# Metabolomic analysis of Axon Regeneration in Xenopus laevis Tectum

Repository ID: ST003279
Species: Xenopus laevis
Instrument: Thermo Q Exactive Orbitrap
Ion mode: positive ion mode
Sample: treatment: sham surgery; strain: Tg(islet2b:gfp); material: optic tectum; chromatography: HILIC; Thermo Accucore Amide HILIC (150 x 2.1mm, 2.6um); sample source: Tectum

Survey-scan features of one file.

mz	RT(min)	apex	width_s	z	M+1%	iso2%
148.1329	5.19	9.9e4	8	-	-	-
258.8986	5.19	9.8e4	5	-	-	-
148.1134	5.19	9.8e4	3	-	-	-
163.0005	5.19	9.7e4	6	-	-	-
256.9403	5.19	9.7e4	9	-	-	-
782.5658	5.19	9.6e4	9	-	-	-
806.5666	5.19	9.3e4	7	-	-	-
75.0940	5.19	9.3e4	7	-	-	-
173.1280	5.19	8.8e4	7	-	-	-
103.0867	5.19	8.6e4	17	-	-	-
157.0969	5.19	8.5e4	7	-	-	-
650.4369	5.19	8.5e4	4	-	-	-
289.1403	5.19	8.1e4	7	-	-	-
329.1715	5.19	7.7e4	12	-	-	-
130.0973	5.19	7.7e4	9	-	-	-
243.0987	5.19	7.5e4	7	-	-	-
597.3379	5.19	7.5e4	6	-	-	-
337.1453	5.19	7.2e4	6	-	-	-
146.1173	5.19	7.0e4	7	-	-	-
270.3146	5.19	6.9e4	5	-	-	-
277.1041	5.19	6.8e4	6	-	-	-
321.1301	5.19	6.6e4	4	-	-	-
205.1905	5.19	6.5e4	6	-	-	-
153.1382	5.19	6.4e4	7	-	-	-
90.9771	5.23	9.5e5	6	-	-	-
80.9484	5.23	1.8e5	5	-	-	-
251.1847	5.23	1.1e5	6	-	-	-
166.1070	5.25	8.4e5	10	1	7	-
146.0185	5.25	2.1e5	7	-	-	-
101.0711	5.25	1.5e5	4	-	-	-
301.2841	5.25	1.4e5	8	-	-	-
182.0856	5.25	1.4e5	9	-	-	-
141.1019	5.25	1.1e5	8	-	-	-
150.0580	5.25	9.0e4	8	-	-	-
522.3540	5.25	7.0e4	7	-	-	-
233.1183	5.25	6.5e4	5	-	-	-
324.2274	5.25	6.2e4	7	-	-	-
95.0606	5.39	5.5e5	5	-	-	-
79.9901	5.40	6.3e5	9	-	-	-
87.0920	5.40	1.4e5	4	-	-	-
90.9770	5.42	9.7e5	4	-	-	-
118.1227	5.42	8.0e5	4	1	6	-
232.1150	5.42	7.2e5	4	1	8	-
172.9794	5.42	6.3e5	4	1	3	-
240.9665	5.42	5.9e5	4	-	-	-
273.1665	5.42	5.7e5	4	1	13	-
217.1042	5.42	4.2e5	4	1	9	-
255.1560	5.42	4.1e5	4	1	13	-
215.1249	5.42	4.1e5	4	1	11	-
203.2226	5.42	3.8e5	4	1	13	-
116.1071	5.42	3.8e5	4	-	-	-
111.0918	5.42	3.0e5	4	-	-	-
313.1976	5.42	2.9e5	4	1	15	-
256.2992	5.42	2.8e5	4	1	13	-
146.0185	5.42	2.7e5	5	-	-	-
242.9248	5.42	2.7e5	4	-	-	-
196.2056	5.42	2.6e5	4	1	11	-
304.2991	5.42	2.3e5	4	1	23	-
202.1797	5.42	2.3e5	4	1	11	-
118.0863	5.42	2.1e5	4	-	-	-
125.1072	5.42	2.1e5	4	-	-	-
332.3302	5.42	2.1e5	4	1	21	-
130.1589	5.42	2.0e5	4	1	10	-
298.3097	5.42	1.9e5	4	1	18	-
182.0856	5.42	1.9e5	4	-	-	-
323.2241	5.42	1.6e5	4	-	-	-
196.1440	5.42	1.6e5	4	-	-	-
139.1227	5.42	1.5e5	4	-	-	-
182.1900	5.42	1.5e5	4	1	13	-
216.9222	5.42	1.5e5	4	-	-	-
121.9743	5.42	1.4e5	4	-	-	-
318.2914	5.42	1.3e5	4	-	-	-
174.9377	5.42	1.3e5	4	-	-	-
114.1278	5.42	1.3e5	4	-	-	-
176.1642	5.42	1.2e5	5	-	-	-
362.9252	5.42	1.2e5	4	-	-	-
158.1537	5.42	1.2e5	4	-	-	-
135.0027	5.42	1.1e5	4	-	-	-
173.0781	5.42	1.1e5	4	-	-	-
256.9403	5.42	1.0e5	4	-	-	-
120.1019	5.42	9.5e4	4	-	-	-
265.1110	5.42	8.6e4	5	-	-	-
300.3253	5.42	8.2e4	4	-	-	-
186.9950	5.42	8.2e4	4	-	-	-
261.1302	5.42	7.9e4	4	-	-	-
301.2842	5.42	7.7e4	5	-	-	-
188.0889	5.42	7.7e4	4	-	-	-
141.1020	5.42	7.3e4	5	-	-	-
137.1184	5.42	7.0e4	5	-	-	-
144.1016	5.42	6.9e4	5	-	-	-
188.9532	5.42	6.9e4	4	-	-	-
227.1248	5.42	6.8e4	4	-	-	-
310.9119	5.42	6.8e4	4	-	-	-
168.1128	5.42	6.7e4	6	-	-	-
233.0780	5.42	6.6e4	5	-	-	-
134.1174	5.42	6.5e4	5	-	-	-
324.9275	5.42	6.4e4	4	-	-	-
166.1070	5.51	9.2e5	4	1	7	6
232.1149	5.51	8.3e5	4	1	6	-
118.1227	5.51	7.7e5	4	1	9	-
95.0607	5.51	6.5e5	12	-	-	-
172.9794	5.51	6.3e5	4	1	3	-
273.1664	5.51	5.7e5	4	1	13	-
116.0706	5.51	5.5e5	4	1	4	-
75.1003	5.51	5.4e5	4	-	-	-
210.1331	5.51	5.4e5	4	-	-	-
215.1249	5.51	4.4e5	4	1	7	-
203.2226	5.51	4.3e5	4	-	-	-
255.1560	5.51	4.3e5	4	1	16	-
146.0185	5.51	4.3e5	4	1	4	-
102.1280	5.51	4.0e5	4	-	-	-
111.0918	5.51	3.6e5	4	1	6	-
217.1041	5.51	3.6e5	4	1	12	-
116.1070	5.51	3.4e5	4	1	7	-
106.0864	5.51	3.4e5	4	-	-	-
122.0811	5.51	2.9e5	7	-	-	-
313.1976	5.51	2.7e5	4	1	15	-
294.9381	5.51	2.7e5	9	1	7	-
308.9537	5.51	2.7e5	8	1	6	-
118.0863	5.51	2.4e5	4	1	5	-
256.2991	5.51	2.3e5	4	1	22	-
298.3096	5.51	2.2e5	4	1	17	-
106.1114	5.51	2.1e5	4	-	-	-
304.2990	5.51	2.1e5	4	1	22	-
199.9900	5.51	2.0e5	12	-	-	-
222.1694	5.51	2.0e5	4	-	-	-
84.0642	5.51	2.0e5	5	-	-	-
202.1797	5.51	2.0e5	4	-	-	-
121.9743	5.51	1.9e5	6	-	-	-
102.0552	5.51	1.9e5	4	-	-	-
130.1589	5.51	1.9e5	4	-	-	-
376.9409	5.51	1.8e5	8	-	-	-
182.0856	5.51	1.8e5	4	-	-	-
97.0763	5.51	1.7e5	4	-	-	-
332.3302	5.51	1.7e5	4	1	21	-
88.0761	5.51	1.7e5	4	-	-	-
196.2055	5.51	1.7e5	4	1	13	-
87.0921	5.51	1.5e5	5	-	-	-
125.1072	5.51	1.5e5	4	-	-	-
250.2006	5.51	1.4e5	4	-	-	-
196.1440	5.51	1.4e5	4	-	-	-
106.0395	5.51	1.4e5	4	-	-	-
81.9883	5.51	1.3e5	3	-	-	-
323.2240	5.51	1.3e5	4	-	-	-
318.2913	5.51	1.3e5	4	-	-	-
182.1899	5.51	1.2e5	4	-	-	-
114.1278	5.51	1.2e5	4	-	-	-
135.0026	5.51	1.2e5	6	-	-	-
214.0056	5.51	1.1e5	5	-	-	-
176.1642	5.51	1.1e5	4	-	-	-
106.1139	5.51	1.0e5	4	-	-	-
106.9507	5.51	1.0e5	7	-	-	-
126.1025	5.51	1.0e5	4	-	-	-
265.1111	5.51	9.7e4	4	-	-	-
322.9693	5.51	9.7e4	9	-	-	-
120.1019	5.51	9.6e4	4	-	-	-
158.1536	5.51	9.5e4	4	-	-	-
173.0293	5.51	9.3e4	5	-	-	-
261.1301	5.51	9.0e4	4	-	-	-
254.9820	5.51	9.0e4	4	-	-	-
300.3252	5.51	8.8e4	4	-	-	-
444.9282	5.51	8.8e4	9	-	-	-
150.9974	5.51	8.2e4	4	-	-	-
69.0453	5.51	8.2e4	4	-	-	-
173.0781	5.51	8.2e4	4	-	-	-
194.1172	5.51	8.2e4	4	-	-	-
308.2422	5.51	8.0e4	4	-	-	-
186.9950	5.51	7.7e4	4	-	-	-
390.9565	5.51	7.6e4	8	-	-	-
167.1538	5.51	7.6e4	4	1	17	-
324.9275	5.51	7.3e4	4	-	-	-
133.0063	5.51	7.1e4	4	-	-	-
76.0762	5.51	6.8e4	4	-	-	-
86.0969	5.51	6.5e4	7	-	-	-
230.9377	5.51	6.2e4	8	-	-	-
79.9901	5.58	4.6e5	6	-	-	-
104.9924	5.60	6.6e4	6	-	-	-
232.1148	5.63	3.3e5	3	-	-	-
79.9901	5.65	5.9e5	4	-	-	-
226.9508	5.77	3.3e5	3	-	-	-
79.9901	5.77	2.9e5	7	-	-	-
158.9637	5.77	1.7e5	4	-	-	-
113.1073	5.77	1.3e5	12	-	-	-
75.1003	5.77	6.7e4	5	-	-	-
138.1217	5.77	6.4e4	4	-	-	-
105.0424	5.86	7.3e5	4	-	-	-
132.0765	6.00	6.5e4	18	1	6	-
83.0608	6.01	1.1e5	4	1	4	-
154.0583	6.03	7.2e4	17	1	5	-
105.0424	6.17	5.8e5	7	-	-	-
104.1071	6.22	7.3e5	3	-	-	-
105.0424	6.22	3.9e5	3	-	-	-
104.1071	6.38	6.5e5	5	1	1	-
105.1105	6.40	7.6e4	3	-	-	-
86.0968	6.40	7.2e4	3	-	-	-
79.9901	6.40	6.1e4	3	-	-	-
104.1071	6.45	7.3e5	6	1	1	-
74.0969	6.54	1.4e5	16	1	4	-
86.0968	6.54	7.7e4	10	1	5	-
79.9901	6.54	7.3e4	7	1	2	-
105.1104	6.54	7.2e4	10	-	-	-
83.0608	6.54	6.5e4	4	1	3	-
105.0424	6.57	2.8e5	5	1	9	-
232.1148	6.59	7.3e4	4	-	-	-
83.0608	6.69	8.4e4	3	-	-	-
79.9901	6.69	6.8e4	3	-	-	-
104.1071	6.71	7.7e5	6	-	-	-
284.3302	6.71	4.4e5	8	1	20	2
104.1071	6.75	6.4e5	6	-	-	-
232.1148	6.75	6.5e4	12	1	10	-
74.0969	6.80	1.8e5	12	1	4	-
105.1105	6.80	1.2e5	6	1	4	-
102.0915	6.80	1.0e5	5	1	6	-
86.0968	6.80	1.0e5	4	1	5	-
79.9901	6.80	9.7e4	6	-	-	-
83.0608	6.80	9.0e4	6	1	3	-
104.1071	6.85	2.6e5	6	-	-	-
105.0424	6.90	2.1e5	6	-	-	-
104.1071	6.92	4.6e5	5	-	-	-
79.9901	6.97	7.3e4	3	-	-	-
104.1071	7.04	7.7e5	3	-	-	-
284.3302	7.04	3.0e5	6	-	-	-
105.0424	7.08	3.3e5	5	1	4	-
104.1071	7.13	9.2e5	6	1	5	-
105.0425	7.17	9.5e5	6	1	4	-
83.0608	7.17	1.2e5	9	1	5	-
86.0968	7.20	7.0e4	7	-	-	-
105.0425	7.22	8.0e5	5	-	-	-
74.0969	7.22	1.8e5	6	-	-	-
102.0916	7.22	9.2e4	8	-	-	-
79.9902	7.22	8.7e4	8	-	-	-
79.9902	7.29	7.3e4	3	-	-	-
86.0968	7.29	6.8e4	3	-	-	-
105.0424	7.31	4.5e5	4	-	-	-
284.3301	7.37	4.3e5	4	1	21	2
105.1104	7.37	1.1e5	4	1	4	-
102.0915	7.37	1.0e5	4	-	-	-
113.1073	7.37	9.4e4	4	1	8	-
86.0968	7.37	7.2e4	4	-	-	-
105.0424	7.44	2.5e5	3	1	4	-
74.0969	7.44	8.1e4	3	-	-	-
105.0424	7.46	2.2e5	5	1	4	-
104.1071	7.50	1.2e5	4	-	-	-
105.0424	7.53	1.4e5	4	-	-	-
113.1073	7.53	7.7e4	4	-	-	-
113.1073	7.69	6.5e4	5	-	-	-
102.0915	7.72	1.2e5	3	1	5	-
105.1105	7.72	1.1e5	4	1	4	-
83.0608	7.72	1.0e5	4	-	-	-
79.9902	7.72	9.7e4	4	-	-	-
86.0968	7.72	9.3e4	4	1	4	-
284.3302	7.74	5.1e5	4	1	19	2
104.1071	7.74	4.1e5	3	1	1	1
273.1663	7.74	8.7e4	4	1	11	-
102.0915	7.86	8.4e4	4	-	-	-
104.1071	7.90	2.1e5	6	-	-	-
105.0424	7.92	8.8e5	5	1	4	-
74.0969	7.92	3.3e5	4	1	4	-
86.0968	7.92	1.5e5	4	1	5	-
113.1073	7.92	1.4e5	4	1	6	-
83.0608	7.92	1.4e5	4	-	-	-
79.9901	7.92	1.2e5	4	-	-	-
79.9902	8.02	7.5e4	6	1	3	-
284.3302	8.07	3.9e5	4	1	21	2
74.0969	8.07	1.5e5	7	1	4	-
113.1073	8.07	1.2e5	4	-	-	-
273.1663	8.07	8.0e4	4	1	10	-
86.0968	8.07	6.6e4	9	1	6	-
102.0915	8.09	1.0e5	13	1	6	-
83.0608	8.09	7.2e4	6	1	4	-
104.1071	8.14	7.0e5	3	1	0	-
105.0424	8.14	2.8e5	4	-	-	-
74.0969	8.23	8.8e4	7	-	-	-
102.0915	8.23	8.7e4	6	-	-	-
284.3302	8.25	3.0e5	5	1	20	2
113.1073	8.25	1.4e5	4	-	-	-
102.0915	8.39	1.5e5	6	-	-	-
79.9902	8.39	1.2e5	5	-	-	-
86.0968	8.39	1.0e5	3	-	-	-
105.1105	8.39	9.0e4	5	-	-	-
105.0424	8.44	7.0e5	6	-	-	-
284.3302	8.49	3.6e5	4	1	20	2
86.0968	8.49	2.5e5	4	1	6	-
79.9902	8.49	2.4e5	3	1	3	8
105.1105	8.49	1.9e5	4	1	2	-
273.1663	8.49	8.6e4	5	1	12	-
111.0917	8.49	6.9e4	4	1	8	-
106.0458	8.49	6.7e4	4	-	-	-
79.9902	8.53	1.0e5	3	1	7	18
105.0424	8.56	8.6e4	4	-	-	-
104.1071	8.68	3.9e5	4	-	-	-
105.0425	8.68	2.7e5	4	-	-	-
74.0969	8.68	7.2e4	5	-	-	-
104.1071	8.72	3.9e5	4	-	-	-
284.3303	8.74	1.7e5	3	1	19	-
113.1073	8.74	1.2e5	3	-	-	-
83.0608	8.74	1.1e5	4	-	-	-
79.9902	8.74	7.6e4	4	-	-	-
86.0968	8.74	7.0e4	3	-	-	-
104.1071	8.79	3.2e5	4	-	-	-
79.9901	8.82	7.9e4	6	-	-	-
102.0915	8.86	1.1e5	5	1	5	1
83.0608	8.86	1.0e5	5	-	-	-
104.1071	8.88	3.4e5	3	-	-	-
113.1073	8.88	8.7e4	5	1	9	-
104.1071	8.96	5.1e5	9	-	-	-
284.3303	8.96	1.5e5	3	1	20	-
102.0915	8.96	8.3e4	4	1	6	-
74.0969	8.96	7.5e4	4	1	4	-
104.1071	8.98	5.0e5	12	-	-	-
105.0425	8.98	2.3e5	6	1	4	-
284.3302	9.14	1.3e5	4	1	18	-
113.1074	9.14	9.1e4	4	1	6	-
74.0969	9.15	1.8e5	3	1	4	-
102.0915	9.15	1.2e5	5	1	5	-
83.0608	9.15	1.1e5	5	-	-	-
79.9902	9.15	8.6e4	4	1	2	7
86.0968	9.15	6.2e4	5	1	5	-
105.0424	9.17	2.7e5	6	-	-	-
83.0608	9.28	2.3e5	4	-	-	-
102.0916	9.28	1.8e5	4	1	4	-
284.3304	9.28	1.7e5	3	1	19	-
113.1074	9.28	1.4e5	3	1	6	-
208.0389	9.28	1.2e5	3	1	7	-
79.9902	9.28	1.2e5	4	-	-	-
86.0969	9.28	8.9e4	4	-	-	-
241.0489	9.28	8.5e4	5	1	8	-
105.1105	9.28	6.3e4	4	-	-	-
83.0608	9.35	2.0e5	5	1	5	-
79.9902	9.35	1.2e5	5	-	-	-
86.0968	9.35	6.7e4	5	-	-	-
284.3302	9.45	8.2e4	3	1	21	-
105.0424	9.57	1.7e5	3	1	8	-
284.3302	9.59	1.5e5	4	1	22	-
74.0969	9.59	9.2e4	4	-	-	-
208.0387	9.59	7.7e4	4	-	-	-
79.9902	9.66	8.7e4	4	-	-	-
74.0969	9.71	1.3e5	7	-	-	-
102.0915	9.71	1.2e5	6	1	5	-
284.3302	9.71	9.4e4	4	1	19	-
83.0608	9.71	9.1e4	6	-	-	-
113.1074	9.71	7.9e4	6	-	-	-
86.0968	9.71	6.4e4	6	-	-	-
102.0915	9.80	1.0e5	3	-	-	-
83.0608	9.80	8.7e4	3	-	-	-
79.9902	9.80	7.4e4	3	-	-	-
113.1073	9.80	6.9e4	4	-	-	-
79.9901	9.89	8.3e4	4	-	-	-
83.0608	9.89	7.3e4	4	-	-	-
86.0968	9.89	6.5e4	4	-	-	-
284.3303	9.90	1.2e5	3	1	20	-
113.1074	9.90	9.8e4	3	1	8	-
208.0388	9.90	9.5e4	6	-	-	-
74.0970	10.08	1.8e5	3	1	5	-
102.0915	10.08	1.5e5	4	1	6	-
113.1074	10.08	1.5e5	4	1	6	-
83.0608	10.08	1.4e5	4	-	-	-
284.3303	10.08	1.3e5	4	1	19	-
208.0388	10.08	1.1e5	4	-	-	-
79.9902	10.08	8.4e4	4	-	-	-
86.0968	10.08	7.7e4	4	-	-	-
227.0333	10.08	7.4e4	5	-	-	-
74.0969	10.18	1.2e5	3	1	5	-
102.0915	10.18	1.1e5	4	1	5	-
79.9901	10.18	7.0e4	3	-	-	-
105.0424	10.32	2.3e5	6	-	-	-
208.0388	10.32	1.3e5	6	-	-	-
113.1073	10.32	1.1e5	4	-	-	-
284.3302	10.32	1.0e5	4	1	19	-
227.0333	10.32	6.6e4	5	-	-	-
102.0915	10.41	1.7e5	4	1	5	-
83.0608	10.41	1.3e5	3	-	-	-
113.1073	10.41	1.3e5	4	1	6	-
284.3303	10.41	9.6e4	3	1	18	-
208.0388	10.41	9.3e4	4	-	-	-
86.0968	10.41	8.3e4	3	1	5	-
79.9902	10.43	7.5e4	3	-	-	-
208.0388	10.50	1.4e5	6	-	-	-
284.3303	10.50	1.2e5	14	1	19	-
105.0424	10.50	8.0e4	5	-	-	-
167.0123	10.50	6.9e4	8	-	-	-
104.1071	10.53	7.2e5	8	1	5	-
74.0969	10.53	1.6e5	3	-	-	-
102.0915	10.53	1.5e5	12	-	-	-
113.1073	10.53	1.4e5	9	-	-	-
83.0608	10.53	1.3e5	5	-	-	-
86.0968	10.53	7.8e4	5	-	-	-
79.9902	10.53	6.7e4	5	-	-	-
227.0332	10.53	6.1e4	5	-	-	-
104.1071	10.55	6.2e5	4	1	6	-
74.0970	10.64	2.0e5	8	1	4	-
83.0608	10.64	1.9e5	3	1	5	-
113.1074	10.64	1.4e5	5	-	-	-
79.9902	10.64	6.6e4	5	-	-	-
105.0424	10.71	6.9e4	4	-	-	-
74.0969	10.74	1.6e5	4	1	4	-
284.3303	10.74	1.4e5	4	1	22	-
208.0388	10.74	1.2e5	3	-	-	-
83.0608	10.74	1.2e5	4	-	-	-
86.0968	10.74	6.9e4	4	-	-	-
